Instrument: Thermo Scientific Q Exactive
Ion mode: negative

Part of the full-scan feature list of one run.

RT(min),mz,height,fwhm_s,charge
9.65,499.050,9.6e5,6,1
9.66,125.010,3.5e6,7,-
9.66,79.957,3.3e6,7,-
9.66,125.006,1.3e6,7,-
9.67,130.135,4.2e6,4,-
9.67,89.024,8.1e5,7,-
9.68,123.964,1.8e6,4,1
9.69,130.040,3.9e6,6,1
9.72,130.135,3.8e6,5,-
9.73,94.030,8.8e5,19,-
9.78,119.976,1.1e6,27,-
9.78,146.017,1.3e6,38,1
9.81,145.014,2.2e7,38,-
9.82,101.024,4.6e6,38,-
9.85,130.039,2.6e6,9,-
9.86,245.043,1.6e7,9,1
9.91,130.134,2.3e6,4,-
10.07,130.039,2.5e6,6,-
10.08,130.134,2.5e6,3,-
10.13,130.039,2.7e6,4,1
10.15,130.134,2.7e6,8,1
10.21,195.050,9.0e5,38,-
10.22,130.039,2.6e6,6,1
10.23,201.071,1.5e6,38,-
10.30,130.135,1.6e6,2,-
10.33,130.040,1.5e6,4,-
10.38,130.040,1.1e6,3,1
10.39,130.135,9.5e5,4,-
10.44,115.003,3.1e6,17,1
10.48,148.043,9.7e6,56,1
10.84,176.092,3.5e6,42,-
11.05,146.966,4.2e6,23,-
11.13,105.989,9.6e5,88,-
11.14,180.066,1.6e7,39,1
11.15,182.009,1.9e6,54,1
11.16,126.905,1.3e6,77,-
11.16,138.019,1.1e6,73,1
11.23,94.030,1.1e6,59,1
11.35,368.095,9.6e5,7,1
11.35,430.113,8.7e5,7,1
11.54,141.017,8.5e6,74,1
11.55,208.984,1.1e6,41,-
11.56,201.025,5.3e6,36,1
11.56,271.003,9.9e5,22,1
11.56,217.003,8.7e5,29,-
11.58,116.031,1.2e6,5,-
11.59,121.029,2.0e6,444,-
11.59,75.008,1.2e6,79,-
11.60,222.134,1.5e6,10,1
11.60,360.071,8.8e5,6,-
11.61,237.091,6.4e6,5,1
11.61,128.035,5.5e6,5,1
11.61,337.044,2.4e6,6,1
11.61,123.962,1.0e6,3,-
11.61,146.045,9.6e5,5,1
11.61,187.072,9.7e5,5,-
11.62,124.051,2.0e6,6,-
11.62,116.111,1.9e6,6,-
11.64,125.010,3.2e6,6,-
11.65,124.007,1.4e8,6,1
11.65,249.021,5.6e6,5,1
11.65,79.957,3.4e6,7,-
11.65,115.003,1.3e6,10,1
11.65,216.098,8.4e5,5,-
11.65,125.006,1.1e6,7,-
11.67,123.963,1.6e6,2,1
11.69,116.071,1.3e8,13,1
11.69,305.044,3.8e6,8,1
11.70,123.963,1.1e6,4,-
11.71,310.090,2.6e6,8,-
11.73,116.032,1.6e6,4,1
11.77,85.999,8.0e5,142,-
11.77,119.976,2.1e6,20,-
11.78,116.032,1.0e6,3,-
11.78,302.155,5.1e6,15,1
11.90,184.994,1.0e6,7,-
11.91,185.158,8.5e5,1,-
11.93,185.155,1.1e6,2,-
12.11,247.068,2.2e6,48,-
12.11,247.031,1.2e6,7,-
12.11,201.071,8.5e5,50,-
12.15,184.993,1.3e6,13,-
12.16,122.045,8.9e5,19,-
12.19,131.044,9.2e5,12,-
12.20,185.076,1.4e8,33,-
12.20,92.034,3.7e7,33,-
12.20,74.023,1.9e7,33,-
12.20,118.041,1.8e7,33,-
12.20,221.052,1.8e7,39,-
12.20,167.065,1.7e7,34,-
12.20,149.055,1.1e7,33,-
12.20,223.049,5.9e6,40,-
12.20,136.051,4.5e6,34,-
12.20,89.043,2.2e6,33,-
12.20,187.080,1.9e6,33,-
12.20,100.030,1.3e6,33,-
12.20,74.999,1.0e6,34,-
12.21,123.048,1.6e7,33,-
12.21,90.019,3.0e6,33,-
12.22,73.020,8.0e5,3,-
12.23,371.159,1.1e7,30,-
12.23,166.062,1.5e6,33,-
12.23,253.086,8.3e5,9,1
12.23,370.156,1.8e6,29,-
12.23,117.038,1.3e6,32,-
12.24,245.097,5.5e7,33,1
12.24,248.071,2.8e7,47,-
12.24,184.073,1.1e7,33,-
12.24,244.094,4.4e6,33,-
12.24,379.145,4.1e6,45,-
12.24,184.996,1.7e6,6,-
12.24,148.051,9.4e5,32,-
12.24,378.149,8.1e5,43,-
12.24,220.049,1.5e6,39,-
12.24,183.069,1.1e6,34,-
12.25,185.154,1.5e6,3,-
12.25,154.062,3.3e6,33,-
12.26,184.996,1.7e6,3,-
12.26,105.038,1.3e7,35,-
12.26,91.031,1.6e6,33,-
12.26,131.044,9.6e5,4,-
12.27,104.034,8.1e5,34,-
12.31,185.155,1.4e6,2,-
12.34,122.045,8.2e5,10,-
12.37,117.019,8.9e5,4,-
12.45,185.154,8.2e5,5,-
12.47,213.071,4.0e6,9,1
12.47,207.051,1.3e6,9,1
12.47,399.154,1.0e6,10,1
12.47,210.061,8.1e5,8,1
12.58,85.999,1.1e6,68,-
12.67,165.019,1.0e6,7,1
12.75,245.043,7.1e6,8,1
12.76,126.905,1.6e6,71,-
12.87,117.019,1.6e6,17,1
12.88,146.966,3.0e6,27,-
13.01,251.070,4.1e6,7,1
13.09,188.056,2.3e7,8,1
13.09,128.035,1.6e6,10,1
13.09,144.066,1.0e6,9,-
13.09,105.989,8.8e5,61,-
13.15,145.014,3.4e7,11,1
13.15,101.024,7.1e6,12,1
13.17,140.035,1.3e7,7,1
13.17,184.025,7.9e6,7,1
13.17,96.045,6.0e6,7,1
13.18,147.029,1.9e6,15,1
13.23,167.997,2.2e6,11,1
13.23,348.086,1.6e6,8,1
13.23,161.045,1.0e6,10,1
13.25,115.003,1.2e7,9,1
13.25,108.012,1.5e6,20,1
13.25,71.013,1.2e6,9,1
13.27,88.040,1.5e6,35,-
13.27,146.966,1.5e6,9,-
13.27,320.092,9.1e5,9,1
13.33,201.071,2.6e6,34,1
13.33,195.051,1.7e6,35,1
13.33,784.148,8.7e5,8,1
13.36,118.051,4.8e7,19,1
13.36,251.070,3.6e6,8,1
13.36,201.025,2.1e6,72,1
13.36,72.009,1.2e6,15,-
13.36,288.108,1.0e6,7,1
13.39,236.987,9.7e5,14,-
13.39,260.057,8.8e5,7,-
13.41,305.044,1.6e6,37,-
13.41,136.024,1.2e6,8,-
13.41,89.024,8.8e5,18,-
13.41,133.063,8.4e5,11,1
13.43,188.056,1.9e7,7,1
13.43,164.038,2.5e6,13,-
13.45,146.045,6.6e7,7,1
13.45,128.035,9.1e6,8,1
13.45,102.056,7.9e6,8,1
13.45,288.120,2.3e6,7,1
13.45,144.077,1.4e6,12,1
13.45,144.066,1.3e6,12,-
13.45,131.035,1.2e6,8,1
13.47,306.076,9.8e7,8,1
13.47,613.159,1.6e6,8,1
13.47,272.088,1.1e6,8,1
13.47,328.058,8.8e5,20,1
13.47,212.092,8.1e5,7,1
13.49,117.019,1.1e7,7,1
13.49,173.056,4.0e6,7,1
13.49,75.008,1.6e6,94,-
13.49,244.113,1.2e6,74,-
13.49,73.029,1.0e6,9,-
13.51,161.045,8.4e5,7,1
13.53,152.002,3.5e6,11,1
13.53,320.092,1.2e6,8,1
13.55,147.029,3.0e6,9,1
13.57,166.014,4.0e7,18,1
13.57,74.024,1.8e7,15,1
13.57,122.024,1.1e7,18,1
13.57,304.060,4.1e6,18,1
13.57,555.977,1.3e6,9,1
13.58,182.009,1.7e7,8,1
13.58,94.030,1.3e7,8,1
13.58,138.019,7.9e6,8,1
13.58,103.003,2.3e6,8,1
13.62,145.061,2.9e7,12,1
13.62,127.051,2.0e6,12,1
13.64,288.120,2.9e6,8,1
13.64,403.555,9.7e5,13,2
13.66,132.965,1.1e6,21,-
13.66,199.055,1.0e6,10,-
13.66,440.131,8.9e5,14,1
13.69,146.045,1.1e8,8,1
13.69,128.035,1.4e7,9,1
13.69,102.056,1.2e7,9,1
13.69,136.024,1.7e6,24,-
13.69,272.088,9.4e5,9,-
13.69,72.009,9.4e5,21,-
13.69,246.042,8.9e5,12,1
13.72,133.014,8.6e7,25,1
13.72,104.035,2.6e7,16,-
13.72,173.056,6.0e6,8,1
13.72,146.101,1.1e6,11,1
13.75,173.009,5.0e6,12,1
13.75,606.073,2.6e6,8,1
13.75,129.019,1.9e6,12,1
13.75,612.093,1.5e6,8,1
13.75,133.063,1.1e6,15,1
13.77,316.116,8.5e6,10,1
13.77,242.079,2.3e6,10,1
13.77,89.024,1.1e6,30,-
13.80,96.960,5.0e7,8,-
13.80,132.030,8.3e6,18,1
13.80,160.061,5.0e6,10,1
13.80,404.043,3.3e6,10,1
13.80,98.024,1.5e6,29,-
13.80,219.562,1.2e6,16,-
13.83,214.048,1.0e7,12,1
13.83,194.927,3.1e6,7,-
13.83,402.027,1.4e6,8,-
13.86,134.894,2.4e6,10,-
13.86,131.082,2.2e6,12,1
13.86,174.088,2.2e6,12,1
13.89,321.087,4.3e6,10,1
13.92,571.067,3.3e6,7,1
13.92,304.115,1.2e6,10,1
13.97,110.985,1.7e6,13,-
13.97,78.959,1.0e6,15,-
14.00,232.883,1.5e6,8,-
14.00,158.939,1.4e6,20,-
14.00,96.929,1.2e6,10,-
14.02,96.960,7.3e7,8,1
14.02,194.937,4.7e6,8,1
14.02,330.870,3.9e6,8,1
14.02,232.892,2.4e6,8,-
14.02,346.055,1.5e6,16,1
14.02,292.914,1.1e6,8,-
14.02,308.795,9.1e5,6,-
14.05,344.032,3.8e6,11,1
14.05,428.846,1.2e6,10,-
14.05,609.023,1.1e6,10,1
14.05,354.061,9.1e5,15,1
14.08,156.990,2.0e8,16,1
14.08,158.970,1.5e6,13,1
14.08,202.012,1.1e6,16,1
14.08,142.975,1.0e6,16,1
14.08,114.980,8.6e5,20,-
14.11,254.967,8.8e6,13,1
14.11,352.944,7.2e6,10,1
14.11,662.101,3.9e6,20,1
14.11,179.038,3.4e6,12,-
14.11,310.934,2.6e6,13,1
14.11,157.054,2.3e6,16,1
14.11,294.903,2.1e6,15,1
14.11,450.921,1.9e6,10,1
14.11,408.911,1.6e6,10,1
14.11,760.078,1.5e6,13,1
14.11,392.879,1.2e6,13,1
14.11,338.066,1.1e6,12,1
14.13,179.056,1.2e7,11,1
14.13,239.077,1.1e7,10,1
14.13,161.045,9.1e5,12,1
14.16,154.062,2.5e7,15,1
14.16,74.024,1.5e6,13,-
14.16,333.059,1.2e6,8,1
14.16,337.082,1.1e6,8,1
14.16,93.046,8.1e5,15,-
14.19,275.124,2.2e6,8,1
14.19,156.928,1.7e6,13,-
14.22,158.939,3.3e6,20,-
14.22,585.046,1.4e6,10,1
14.22,115.003,1.1e6,15,1
14.24,133.014,2.1e7,15,1
14.24,166.014,1.9e6,15,-
14.33,649.100,5.1e6,10,1
14.33,425.080,3.7e6,13,1
14.33,687.055,1.1e6,8,1
14.33,324.046,1.0e6,10,2
14.35,611.144,2.1e7,10,1
14.35,305.068,1.9e7,10,2
14.35,191.019,4.1e6,10,1
14.35,426.022,2.6e6,17,1
14.35,306.067,1.3e6,12,2
14.35,742.067,9.2e5,10,1
14.38,505.987,3.6e6,10,1
14.41,116.928,7.8e6,18,-
14.41,633.126,2.9e6,10,1
14.41,117.928,9.8e5,18,-
14.41,265.042,8.1e5,13,-
14.44,316.059,4.0e6,6,2
14.44,94.980,2.2e6,20,-
14.44,196.994,2.1e6,5,-
14.44,126.905,1.8e6,6,-
14.44,655.108,1.2e6,10,1
14.44,194.905,8.8e5,7,-
14.47,221.030,2.2e6,6,-
14.47,238.993,2.1e6,14,1
14.47,327.050,2.0e6,6,2
14.47,527.969,1.2e6,12,1
14.49,278.986,8.1e5,11,-
14.51,246.981,2.3e6,11,1
14.51,360.989,1.3e6,11,1
14.51,186.038,1.1e6,14,1
14.53,99.006,6.3e6,22,1
14.55,320.996,3.7e6,18,1
14.55,402.999,3.6e6,20,1
14.57,485.002,2.4e6,31,1
14.57,567.005,1.7e6,31,1
14.59,304.857,1.0e6,12,-
14.59,264.015,9.0e5,41,-
14.66,242.079,6.9e6,11,1
14.66,324.083,2.6e6,12,1
14.66,346.064,1.5e6,12,-
14.68,168.043,3.5e6,12,-
14.70,428.067,3.9e6,13,1
14.70,406.085,2.6e6,13,1
14.70,592.073,2.0e6,13,1
14.72,510.070,2.7e6,13,1
14.72,674.076,1.2e6,16,1
14.72,756.079,9.0e5,13,1
14.76,105.038,1.9e6,87,-
14.76,223.124,1.8e6,14,-
14.78,591.024,1.5e6,30,-
14.78,553.010,1.3e6,31,-
14.80,346.018,1.4e6,38,-
14.82,821.001,5.5e6,21,1
14.82,127.001,3.0e6,42,-
14.82,645.015,1.8e6,16,-
14.82,387.273,1.3e6,16,-
14.85,141.069,1.2e7,11,1
14.85,574.992,7.3e6,30,1
14.85,738.998,6.9e6,23,-
14.85,768.019,2.5e6,15,1
14.85,305.195,2.3e6,24,1
14.85,850.022,2.0e6,14,1
14.85,615.994,1.9e6,23,1
14.85,697.997,1.6e6,22,2
14.85,920.043,1.0e6,14,-
14.85,304.859,9.3e5,8,-
14.87,633.034,4.5e7,16,1
14.87,656.995,8.0e6,25,1
14.87,509.020,5.2e6,33,1
14.87,903.003,4.1e6,21,1
14.87,127.996,1.7e6,37,-
14.87,891.023,1.6e6,14,-
14.87,604.013,1.1e6,17,-
14.87,768.521,9.9e5,16,-
14.87,973.026,9.4e5,11,-
14.89,141.017,9.6e8,38,1
14.89,305.023,2.7e8,28,1
14.89,387.025,2.0e8,24,1
14.89,223.020,2.0e8,31,1
14.89,469.028,1.2e8,21,1
14.89,551.031,7.2e7,19,1
14.89,715.037,3.1e7,16,1
14.89,879.042,8.3e6,14,1
14.89,961.045,3.4e6,15,1
14.89,727.018,2.7e6,15,1
14.89,985.006,2.4e6,18,1
14.89,809.020,2.0e6,14,2
14.89,838.041,2.0e6,13,-
14.89,756.039,1.8e6,11,-
14.89,862.002,1.1e6,17,-
14.89,373.010,1.0e6,32,-
14.89,932.024,9.9e5,14,-
14.89,686.518,8.7e5,16,2
14.91,797.040,1.5e7,15,1
14.91,686.016,2.2e6,18,1
14.91,386.784,1.7e6,24,1
14.91,797.541,9.8e5,13,-
14.91,850.523,9.5e5,14,-
14.91,838.543,9.5e5,13,-
14.91,468.707,8.6e5,19,-
14.93,740.001,1.3e6,20,1
14.93,649.008,1.2e6,30,1
14.93,727.519,1.0e6,16,2
14.93,291.007,1.0e6,33,-
14.93,731.011,9.6e5,29,-
14.93,891.524,8.9e5,14,-
14.93,533.991,8.5e5,19,-
14.93,920.545,8.0e5,14,-
14.95,779.999,1.1e6,19,2
14.95,209.004,8.7e5,32,-
